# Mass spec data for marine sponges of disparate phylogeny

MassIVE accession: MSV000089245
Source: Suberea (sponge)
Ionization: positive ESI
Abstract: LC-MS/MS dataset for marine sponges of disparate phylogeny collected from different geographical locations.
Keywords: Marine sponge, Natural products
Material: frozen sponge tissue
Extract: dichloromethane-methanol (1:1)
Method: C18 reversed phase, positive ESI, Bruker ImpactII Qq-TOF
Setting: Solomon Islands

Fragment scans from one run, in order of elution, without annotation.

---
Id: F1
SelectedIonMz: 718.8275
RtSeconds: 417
productMz: [276.8857, 278.8833, 280.8651, 292.8809, 294.8785, 296.8766, 361.9202, 376.9494, 378.9473, 379.9507, 380.9454, 715.8403, 716.8271, 718.8253]
rel: [9, 27, 15, 13, 33, 16, 6, 36, 91, 12, 38, 30, 66, 100]

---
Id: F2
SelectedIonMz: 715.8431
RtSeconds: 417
productMz: [276.8855, 278.8830, 280.8635, 292.8806, 294.8783, 296.8769, 376.9493, 377.9523, 378.9470, 379.9506, 380.9453, 405.9583, 713.8442, 715.8413]
rel: [21, 32, 15, 26, 39, 9, 69, 8, 100, 9, 21, 8, 17, 80]

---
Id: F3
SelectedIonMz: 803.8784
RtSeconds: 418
productMz: [102.0550, 117.0786, 130.0862, 439.0056, 462.9861, 463.9893, 464.9841, 465.9876, 466.9824, 467.9856, 491.9963, 800.8660, 801.8780, 803.8728]
rel: [3, 2, 2, 2, 47, 9, 100, 16, 36, 4, 2, 6, 9, 20]

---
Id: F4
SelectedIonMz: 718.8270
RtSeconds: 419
productMz: [276.8866, 278.8835, 280.8647, 282.8614, 292.8812, 294.8791, 296.8771, 376.9500, 378.9480, 379.9510, 380.9461, 715.8420, 716.8284, 718.8265]
rel: [6, 18, 15, 6, 7, 20, 10, 33, 84, 11, 35, 18, 65, 100]

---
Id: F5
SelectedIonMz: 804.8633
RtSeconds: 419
productMz: [102.0553, 117.0785, 130.0866, 439.0053, 462.9868, 463.9899, 464.9849, 465.9880, 466.9829, 467.9861, 800.8671, 801.8766, 802.8646, 804.8629]
rel: [3, 2, 2, 1, 41, 8, 100, 18, 41, 7, 3, 5, 36, 57]

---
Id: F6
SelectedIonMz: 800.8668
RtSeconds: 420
productMz: [102.0548, 117.0783, 130.0862, 437.0049, 439.0048, 462.9860, 463.9896, 464.9841, 465.9873, 466.9823, 489.9976, 491.9952, 507.9897, 800.8662]
rel: [4, 3, 3, 3, 4, 93, 15, 100, 13, 19, 2, 3, 2, 20]

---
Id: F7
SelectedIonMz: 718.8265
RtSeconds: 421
productMz: [276.8862, 278.8832, 280.8641, 292.8809, 294.8790, 296.8768, 361.9214, 376.9498, 378.9477, 379.9509, 380.9458, 715.8412, 716.8275, 718.8257]
rel: [7, 19, 15, 7, 18, 9, 6, 31, 83, 11, 33, 15, 66, 100]

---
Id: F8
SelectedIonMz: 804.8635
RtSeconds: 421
productMz: [102.0551, 117.0784, 439.0048, 462.9865, 463.9894, 464.9846, 465.9877, 466.9829, 467.9860, 491.9952, 800.8665, 801.8785, 802.8649, 804.8630]
rel: [4, 3, 3, 41, 9, 100, 18, 42, 6, 2, 2, 9, 33, 50]

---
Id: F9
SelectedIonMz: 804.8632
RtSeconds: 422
productMz: [102.0552, 117.0786, 130.0864, 439.0055, 462.9867, 463.9901, 464.9848, 465.9879, 466.9828, 467.9858, 800.8669, 801.8765, 802.8647, 804.8623]
rel: [3, 2, 2, 2, 43, 8, 100, 19, 42, 7, 2, 4, 31, 48]

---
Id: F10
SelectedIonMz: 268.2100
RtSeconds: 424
productMz: [91.0547, 93.0700, 95.0855, 96.0558, 105.0703, 110.0716, 121.1014, 124.0873, 141.1135, 167.0930, 168.0954, 192.1747, 260.1975, 268.2099]
rel: [4, 3, 4, 9, 3, 3, 4, 24, 2, 100, 8, 5, 2, 30]

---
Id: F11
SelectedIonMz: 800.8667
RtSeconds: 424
productMz: [102.0552, 117.0786, 130.0865, 144.1021, 268.9816, 294.8792, 439.0062, 462.9868, 463.9902, 464.9849, 465.9882, 466.9834, 467.9851, 800.8672]
rel: [3, 3, 3, 1, 1, 1, 1, 96, 15, 100, 13, 18, 1, 21]

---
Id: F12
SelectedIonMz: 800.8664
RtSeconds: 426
productMz: [102.0547, 117.0785, 130.0861, 167.0925, 292.8802, 294.8781, 437.0051, 439.0038, 462.9861, 463.9892, 464.9842, 465.9870, 466.9828, 800.8663]
rel: [4, 3, 3, 5, 3, 5, 2, 3, 97, 15, 100, 13, 18, 19]

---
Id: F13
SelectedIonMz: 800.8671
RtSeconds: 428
productMz: [102.0551, 117.0790, 130.0867, 144.1021, 167.0935, 292.8810, 294.8789, 296.8777, 462.9864, 463.9898, 464.9845, 465.9880, 466.9835, 800.8671]
rel: [4, 3, 3, 3, 8, 5, 8, 3, 95, 14, 100, 14, 19, 19]

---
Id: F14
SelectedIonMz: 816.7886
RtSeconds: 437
productMz: [126.1024, 167.0925, 292.8814, 294.8776, 296.8765, 417.8886, 418.8937, 419.8870, 420.8907, 421.8853, 422.8891, 435.9010, 437.8988, 439.8945]
rel: [5, 9, 4, 8, 5, 41, 5, 100, 12, 37, 4, 3, 6, 3]

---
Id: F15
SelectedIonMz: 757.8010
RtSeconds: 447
productMz: [222.9986, 240.9736, 242.9710, 292.8806, 293.8838, 294.8786, 295.8816, 296.8768, 297.8802, 319.9073, 321.8895, 390.9280, 392.9269, 394.9243]
rel: [2, 2, 2, 44, 5, 100, 9, 39, 3, 3, 2, 3, 8, 3]

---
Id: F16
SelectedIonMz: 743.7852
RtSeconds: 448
productMz: [143.0447, 250.9942, 252.9918, 264.8682, 278.8651, 280.8630, 282.8613, 291.8794, 319.9104, 388.8959, 390.9272, 392.9263, 394.9243, 406.9057]
rel: [19, 20, 20, 29, 26, 55, 20, 21, 28, 37, 42, 100, 37, 31]

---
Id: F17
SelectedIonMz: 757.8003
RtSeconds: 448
productMz: [240.9738, 242.9714, 291.8797, 292.8804, 293.8840, 294.8783, 295.8819, 296.8764, 297.8798, 319.9092, 321.8904, 390.9279, 392.9264, 394.9249]
rel: [2, 2, 2, 42, 5, 100, 9, 38, 3, 3, 2, 3, 7, 2]

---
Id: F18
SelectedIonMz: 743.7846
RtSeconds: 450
productMz: [143.0449, 250.9939, 252.9922, 264.8682, 278.8658, 280.8629, 282.8608, 291.8794, 319.9104, 388.8960, 390.9272, 392.9263, 394.9244, 406.9058]
rel: [16, 22, 21, 32, 24, 56, 22, 19, 29, 39, 40, 100, 34, 24]

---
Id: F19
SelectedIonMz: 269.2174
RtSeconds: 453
productMz: [96.0555, 124.0867, 167.0924, 168.0952, 269.2175]
rel: [11, 32, 100, 8, 15]

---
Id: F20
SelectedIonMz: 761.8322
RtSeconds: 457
productMz: [102.0548, 278.8835, 280.8810, 292.8806, 294.8786, 295.8817, 296.8764, 297.8797, 374.9329, 376.9317, 378.9300, 394.9258, 759.8352, 761.8326]
rel: [14, 12, 6, 17, 100, 13, 86, 8, 9, 22, 9, 6, 24, 36]

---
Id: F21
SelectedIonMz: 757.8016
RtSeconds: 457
productMz: [102.0552, 276.8867, 278.8842, 292.8810, 293.8841, 294.8789, 295.8825, 296.8766, 297.8800, 374.9333, 376.9316, 390.9298, 392.9272, 394.9248]
rel: [3, 3, 3, 46, 5, 100, 8, 37, 3, 5, 5, 3, 8, 3]

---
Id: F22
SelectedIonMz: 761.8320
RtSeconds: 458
productMz: [102.0548, 278.8835, 280.8820, 292.8808, 294.8784, 295.8823, 296.8767, 297.8801, 374.9331, 376.9319, 378.9296, 394.9250, 759.8345, 761.8310]
rel: [18, 11, 6, 18, 100, 13, 83, 8, 9, 23, 7, 7, 24, 39]

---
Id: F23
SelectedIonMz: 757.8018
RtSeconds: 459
productMz: [102.0547, 240.9737, 276.8858, 278.8827, 292.8809, 293.8845, 294.8784, 295.8820, 296.8763, 297.8803, 319.9099, 374.9346, 376.9315, 392.9270]
rel: [5, 3, 4, 5, 46, 5, 100, 9, 37, 3, 3, 6, 6, 7]

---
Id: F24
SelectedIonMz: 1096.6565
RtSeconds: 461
productMz: [292.8811, 294.8788, 294.9710, 296.9691, 374.8973, 376.8947, 377.8971, 378.8932, 402.8744, 420.8858, 739.7670, 741.7671, 743.7678, 757.7628]
rel: [13, 23, 23, 20, 42, 100, 12, 42, 11, 11, 17, 22, 12, 13]

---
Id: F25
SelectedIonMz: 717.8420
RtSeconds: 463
productMz: [226.9884, 278.8841, 292.8807, 294.8786, 295.8826, 296.8766, 318.9149, 352.9689, 354.9656, 376.9483, 378.9478, 380.9451, 715.8423, 717.8408]
rel: [5, 8, 24, 71, 6, 25, 4, 10, 4, 7, 21, 7, 65, 100]

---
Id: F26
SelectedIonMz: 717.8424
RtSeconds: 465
productMz: [224.9910, 278.8839, 292.8808, 294.8788, 295.8810, 296.8766, 350.9709, 352.9694, 354.9671, 376.9495, 378.9477, 380.9465, 715.8439, 717.8412]
rel: [4, 7, 23, 50, 4, 19, 3, 7, 4, 7, 15, 5, 65, 100]

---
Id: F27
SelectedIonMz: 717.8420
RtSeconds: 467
productMz: [218.1043, 278.8830, 292.8798, 294.8785, 295.8819, 296.8762, 350.9706, 352.9679, 354.9661, 376.9490, 378.9471, 380.9455, 715.8426, 717.8405]
rel: [4, 6, 21, 51, 5, 20, 3, 8, 3, 6, 14, 4, 59, 100]

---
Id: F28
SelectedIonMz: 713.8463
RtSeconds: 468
productMz: [276.8854, 278.8845, 292.8805, 293.8829, 294.8781, 296.8749, 350.9698, 352.9690, 376.9487, 378.9484, 713.8463]
rel: [11, 14, 92, 9, 100, 13, 14, 11, 22, 24, 64]

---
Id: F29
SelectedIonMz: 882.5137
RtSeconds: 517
productMz: [104.1066, 105.1100, 184.0725, 185.0759, 258.1100, 285.2419, 324.2891, 450.2976, 468.3075, 469.3111, 470.3138]
rel: [24, 1, 33, 2, 1, 1, 2, 3, 100, 22, 4]

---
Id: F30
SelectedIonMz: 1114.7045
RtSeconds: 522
productMz: [292.8807, 294.8786, 296.8766, 319.8746, 405.9110, 418.9063, 420.9054, 436.9339, 438.9322, 439.9361, 440.9304, 445.9171, 802.8211, 804.8191]
rel: [45, 100, 38, 13, 13, 25, 12, 46, 91, 14, 37, 21, 18, 11]

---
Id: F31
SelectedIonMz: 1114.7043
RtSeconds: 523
productMz: [292.8806, 294.8784, 296.8765, 319.8742, 405.9107, 416.9077, 418.9059, 436.9342, 438.9319, 439.9358, 440.9303, 445.9167, 775.8103, 802.8212]
rel: [51, 100, 42, 16, 13, 13, 26, 48, 99, 13, 43, 21, 13, 21]

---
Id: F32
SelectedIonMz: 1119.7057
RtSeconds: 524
productMz: [292.8808, 294.8788, 295.8825, 296.8768, 319.8741, 418.9063, 420.9055, 438.9326, 439.9364, 440.9308, 441.9338, 445.9177, 447.9155, 804.8204]
rel: [18, 100, 15, 89, 16, 24, 24, 86, 20, 86, 14, 19, 17, 19]

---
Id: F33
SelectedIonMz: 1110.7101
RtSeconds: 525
productMz: [292.8806, 294.8784, 296.8769, 319.8752, 405.9107, 416.9079, 418.9062, 436.9341, 438.9323, 440.9300, 443.9192, 445.9167, 800.8233, 802.8215]
rel: [81, 100, 22, 14, 14, 22, 25, 77, 95, 20, 16, 21, 20, 19]

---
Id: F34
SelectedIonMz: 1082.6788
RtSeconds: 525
productMz: [262.8699, 264.8680, 266.8665, 292.8805, 294.8787, 296.8767, 319.8733, 405.9113, 418.9063, 436.9343, 438.9323, 439.9362, 440.9302, 725.7751]
rel: [16, 38, 14, 51, 100, 39, 12, 12, 26, 48, 92, 15, 36, 18]

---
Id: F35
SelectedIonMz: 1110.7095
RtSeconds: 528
productMz: [276.9727, 292.8800, 294.8781, 296.8765, 319.8750, 416.9075, 418.9062, 436.9335, 438.9315, 440.9303, 443.9182, 445.9163, 800.8219, 802.8214]
rel: [13, 82, 100, 20, 12, 20, 26, 69, 92, 18, 16, 21, 16, 16]

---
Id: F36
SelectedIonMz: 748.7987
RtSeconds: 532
productMz: [276.8497, 278.8471, 292.8804, 294.8782, 296.8763, 319.8735, 332.8574, 365.9162, 377.8789, 395.8892, 436.9337, 438.9323, 440.9305, 748.7996]
rel: [14, 35, 46, 100, 36, 18, 21, 18, 29, 23, 18, 37, 16, 16]

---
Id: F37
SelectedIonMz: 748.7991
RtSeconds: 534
productMz: [266.9650, 276.8476, 278.8471, 292.8806, 294.8786, 296.8764, 319.8738, 332.8576, 365.9157, 377.8798, 395.8897, 436.9340, 438.9325, 440.9296]
rel: [15, 17, 38, 43, 100, 38, 21, 24, 19, 27, 26, 17, 39, 15]

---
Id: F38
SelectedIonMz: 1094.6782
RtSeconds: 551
productMz: [292.8800, 294.8780, 295.8815, 296.8760, 317.8581, 344.8690, 392.9078, 394.9051, 396.9040, 434.9175, 436.9147, 798.8046, 800.8046, 802.8025]
rel: [51, 100, 9, 39, 9, 11, 11, 21, 11, 9, 19, 10, 21, 10]

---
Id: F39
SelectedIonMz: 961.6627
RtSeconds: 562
productMz: [104.1064, 184.0727, 185.0759, 490.3305, 506.3238, 508.3394, 509.3433, 510.3467, 546.3561]
rel: [20, 64, 4, 3, 3, 100, 23, 5, 2]

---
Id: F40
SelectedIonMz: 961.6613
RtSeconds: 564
productMz: [104.1066, 184.0729, 506.3252, 508.3402, 509.3428]
rel: [22, 63, 4, 100, 25]

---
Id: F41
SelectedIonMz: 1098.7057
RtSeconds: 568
productMz: [240.9725, 242.9714, 278.8832, 292.8805, 294.8782, 296.8763, 319.8737, 376.9315, 389.9146, 418.9226, 420.9358, 422.9366, 424.9350, 759.8155]
rel: [11, 10, 17, 38, 100, 49, 14, 18, 10, 10, 38, 76, 31, 12]

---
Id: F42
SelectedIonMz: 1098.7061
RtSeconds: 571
productMz: [84.0440, 278.8835, 292.8805, 294.8783, 296.8766, 319.8740, 374.9338, 376.9314, 389.9158, 420.9386, 422.9368, 423.9405, 424.9350, 741.8048]
rel: [11, 10, 31, 60, 27, 15, 10, 18, 12, 46, 100, 13, 39, 12]

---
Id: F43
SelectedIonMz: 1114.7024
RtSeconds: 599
productMz: [276.9727, 292.8809, 294.8786, 296.8763, 319.8738, 392.9250, 416.9079, 418.9062, 420.9049, 436.9346, 438.9322, 439.9361, 440.9307, 775.8094]
rel: [18, 41, 90, 39, 22, 22, 18, 39, 16, 51, 100, 16, 45, 20]

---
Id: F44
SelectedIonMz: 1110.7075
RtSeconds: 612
productMz: [276.9721, 292.8797, 294.8778, 296.8760, 317.8742, 319.8726, 392.9243, 416.9067, 418.9054, 436.9326, 438.9316, 440.9302, 757.7990, 775.8082]
rel: [23, 73, 87, 20, 19, 23, 24, 28, 39, 81, 100, 26, 17, 18]

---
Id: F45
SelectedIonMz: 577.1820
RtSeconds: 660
productMz: [95.0852, 184.0733, 278.8838, 282.2798, 350.9700, 352.9678, 353.9713, 354.9665, 575.1833, 577.1818]
rel: [8, 4, 7, 13, 18, 37, 4, 17, 46, 100]

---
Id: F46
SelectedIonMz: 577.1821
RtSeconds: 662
productMz: [95.0850, 184.0727, 276.8853, 278.8822, 280.8814, 282.2788, 295.9105, 350.9699, 352.9675, 353.9716, 354.9646, 574.3854, 575.1829, 577.1813]
rel: [4, 5, 3, 6, 4, 9, 2, 12, 24, 3, 14, 4, 42, 100]

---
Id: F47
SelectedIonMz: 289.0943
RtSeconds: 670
productMz: [197.9668, 199.9644, 276.8853, 277.8750, 278.8828, 280.8812, 289.0936]
rel: [16, 16, 5, 4, 10, 5, 100]

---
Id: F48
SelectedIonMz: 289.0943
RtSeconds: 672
productMz: [197.9669, 199.9642, 276.8853, 277.8761, 278.8825, 280.8814, 289.0935]
rel: [15, 15, 5, 3, 12, 5, 100]

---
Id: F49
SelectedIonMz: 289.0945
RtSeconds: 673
productMz: [197.9665, 199.9650, 276.8844, 277.8767, 278.8827, 280.8817, 289.0941]
rel: [19, 15, 6, 4, 11, 4, 100]

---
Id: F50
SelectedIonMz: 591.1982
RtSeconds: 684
productMz: [72.0804, 294.8776, 364.9856, 366.9837, 368.9816, 589.1996, 591.1971]
rel: [21, 5, 13, 26, 12, 49, 100]

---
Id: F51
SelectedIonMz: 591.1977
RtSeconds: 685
productMz: [72.0805, 364.9846, 366.9836, 367.9876, 368.9811, 589.1993, 591.1985]
rel: [31, 14, 34, 4, 15, 50, 100]

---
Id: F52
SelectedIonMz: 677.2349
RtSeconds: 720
productMz: [102.0540, 130.0856, 144.1012, 437.0071, 439.0042, 441.0049, 675.2361, 675.4498, 677.2354]
rel: [7, 10, 5, 4, 9, 5, 45, 4, 100]

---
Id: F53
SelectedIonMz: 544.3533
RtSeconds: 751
productMz: [71.0852, 81.0698, 85.1003, 86.0963, 95.0859, 104.1069, 109.1009, 123.1164, 124.9996, 184.0733, 369.3362, 370.3397, 371.3437, 544.3527]
rel: [3, 3, 3, 4, 3, 33, 4, 3, 7, 12, 100, 39, 5, 30]

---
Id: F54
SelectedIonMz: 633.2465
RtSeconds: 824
productMz: [338.3425, 350.9697, 352.9683, 353.9731, 354.9663, 631.2466, 633.2460]
rel: [13, 24, 46, 6, 20, 49, 100]

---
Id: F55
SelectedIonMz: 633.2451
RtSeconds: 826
productMz: [95.0855, 278.8832, 295.9101, 338.3420, 350.9708, 352.9680, 353.9707, 354.9660, 631.2474, 633.2441]
rel: [7, 6, 4, 12, 25, 52, 5, 22, 48, 100]

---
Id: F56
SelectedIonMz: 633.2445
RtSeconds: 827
productMz: [278.8835, 338.3416, 350.9700, 352.9683, 353.9705, 354.9667, 631.2457, 633.2444]
rel: [5, 16, 26, 55, 7, 20, 41, 100]

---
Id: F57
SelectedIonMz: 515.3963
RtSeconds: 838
productMz: [112.0281, 131.0021, 184.0939, 223.0490, 231.1430, 295.1941, 313.2055, 350.2577, 350.7596, 351.2614, 387.2405, 515.3967]
rel: [19, 9, 6, 15, 23, 12, 7, 100, 40, 13, 12, 30]

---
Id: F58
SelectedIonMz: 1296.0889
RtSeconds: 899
productMz: [637.3054, 638.3085, 639.3122, 654.3298, 659.2870, 659.7891, 660.2903, 661.2936, 677.2975, 975.4607, 977.4388, 977.9400, 978.4414, 1296.0920]
rel: [20, 9, 2, 2, 100, 3, 36, 8, 2, 2, 4, 5, 3, 2]

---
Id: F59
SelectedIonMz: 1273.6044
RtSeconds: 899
productMz: [581.2422, 582.2463, 637.3049, 638.3085, 639.3114, 1273.6042]
rel: [12, 4, 100, 35, 7, 10]

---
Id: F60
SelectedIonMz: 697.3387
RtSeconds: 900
productMz: [147.1164, 337.0232, 393.0858, 394.0898, 469.1176, 525.1796, 526.1839, 581.2430, 582.2457, 637.3048, 638.3087, 639.3118, 659.2873, 660.2903]
rel: [5, 17, 27, 4, 4, 25, 7, 54, 17, 100, 36, 7, 60, 8]
